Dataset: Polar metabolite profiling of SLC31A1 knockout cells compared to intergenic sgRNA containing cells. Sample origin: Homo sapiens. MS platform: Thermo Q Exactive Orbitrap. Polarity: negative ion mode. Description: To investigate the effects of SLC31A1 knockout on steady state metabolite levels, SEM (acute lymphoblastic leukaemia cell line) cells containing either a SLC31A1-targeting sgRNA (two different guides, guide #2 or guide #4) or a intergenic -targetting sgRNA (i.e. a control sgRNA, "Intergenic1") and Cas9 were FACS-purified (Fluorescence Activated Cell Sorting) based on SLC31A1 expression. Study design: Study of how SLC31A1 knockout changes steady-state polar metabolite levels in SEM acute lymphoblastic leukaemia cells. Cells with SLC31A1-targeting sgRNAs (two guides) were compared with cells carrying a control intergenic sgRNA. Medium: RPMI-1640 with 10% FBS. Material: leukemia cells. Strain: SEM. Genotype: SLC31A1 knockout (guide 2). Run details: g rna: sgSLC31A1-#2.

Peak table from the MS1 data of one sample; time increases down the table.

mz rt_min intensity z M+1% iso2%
237.025 11.11 2.9e5 - - -
154.003 11.11 2.9e5 - - -
118.015 11.11 8.6e4 - - -
197.914 11.13 3.1e5 - - -
425.038 11.13 2.8e5 - - -
146.994 11.13 2.4e5 - - -
406.031 11.13 1.6e5 - - -
153.946 11.13 1.5e5 - - -
295.067 11.13 1.3e5 - - -
154.049 11.13 1.2e5 - - -
95.014 11.13 9.6e4 - - -
153.990 11.15 2.9e5 - - -
142.999 11.15 1.9e5 - - -
463.053 11.15 1.7e5 - - -
161.009 11.17 1.3e6 1 8 -
272.041 11.17 6.6e5 - - -
402.995 11.17 5.4e5 - - -
72.993 11.17 2.7e5 - - -
261.025 11.17 2.4e5 - - -
504.959 11.17 1.4e5 - - -
192.023 11.17 1.4e5 - - -
215.020 11.17 1.1e5 - - -
757.970 11.17 1.0e5 - - -
527.069 11.17 9.3e4 - - -
208.047 11.17 8.4e4 - - -
379.033 11.19 9.5e5 1 14 -
407.027 11.19 5.7e5 - - -
134.047 11.19 5.4e5 - - -
407.008 11.19 2.9e5 - - -
381.048 11.19 2.5e5 - - -
328.937 11.19 1.3e5 - - -
409.099 11.19 9.6e4 - - -
87.045 11.19 8.8e4 - - -
279.053 11.20 6.2e5 - - -
423.052 11.20 4.5e5 - - -
423.046 11.20 3.4e5 - - -
193.035 11.20 2.9e5 - - -
735.984 11.20 2.6e5 1 35 -
401.017 11.20 2.2e5 - - -
423.060 11.20 1.7e5 - - -
795.056 11.20 1.6e5 - - -
197.967 11.20 1.1e5 - - -
297.025 11.20 9.4e4 - - -
120.999 11.20 8.7e4 - - -
456.993 11.22 9.6e5 1 22 -
307.048 11.22 7.5e5 - - -
426.982 11.22 6.9e5 1 23 -
534.970 11.22 1.7e5 - - -
306.052 11.22 1.6e5 - - -
422.790 11.22 1.5e5 - - -
390.955 11.22 1.5e5 - - -
423.250 11.22 1.2e5 - - -
101.005 11.22 1.0e5 - - -
86.025 11.22 9.6e4 - - -
438.982 11.22 9.6e4 - - -
437.019 11.24 1.0e6 1 13 -
351.038 11.24 8.6e5 1 14 -
415.037 11.24 6.4e5 1 17 -
108.004 11.24 4.3e5 - - -
459.001 11.24 4.2e5 - - -
249.042 11.24 3.4e5 - - -
164.056 11.24 2.8e5 - - -
378.036 11.24 2.6e5 - - -
437.006 11.24 1.3e5 - - -
278.057 11.24 1.2e5 - - -
309.992 11.24 1.0e5 - - -
161.026 11.24 1.0e5 - - -
452.993 11.24 9.9e4 - - -
394.043 11.24 8.7e4 - - -
227.202 11.24 8.4e4 - - -
199.025 11.26 6.6e5 1 13 -
273.025 11.26 5.9e5 - - -
135.025 11.26 5.5e5 - - -
223.046 11.26 4.1e5 - - -
135.073 11.26 3.3e5 - - -
198.004 11.26 2.0e5 - - -
105.757 11.26 1.2e5 - - -
289.115 11.26 1.1e5 - - -
176.020 11.26 1.0e5 - - -
157.087 11.26 9.9e4 - - -
197.978 11.28 7.4e5 - - -
228.997 11.28 5.4e5 - - -
157.012 11.28 3.3e5 - - -
134.988 11.28 3.3e5 - - -
277.037 11.28 2.9e5 - - -
97.029 11.28 1.7e5 - - -
396.020 11.28 1.2e5 - - -
225.004 11.28 1.0e5 - - -
135.047 11.28 8.5e4 - - -
310.988 11.30 4.5e5 - - -
385.026 11.30 2.8e5 - - -
481.047 11.30 1.3e5 - - -
197.958 11.30 1.1e5 - - -
109.029 11.30 1.0e5 - - -
294.179 11.30 9.5e4 - - -
233.155 11.30 8.4e4 - - -
127.004 11.34 3.2e5 - - -
362.051 11.34 1.5e5 - - -
321.027 11.36 6.3e5 1 13 -
108.003 11.36 4.4e5 - - -
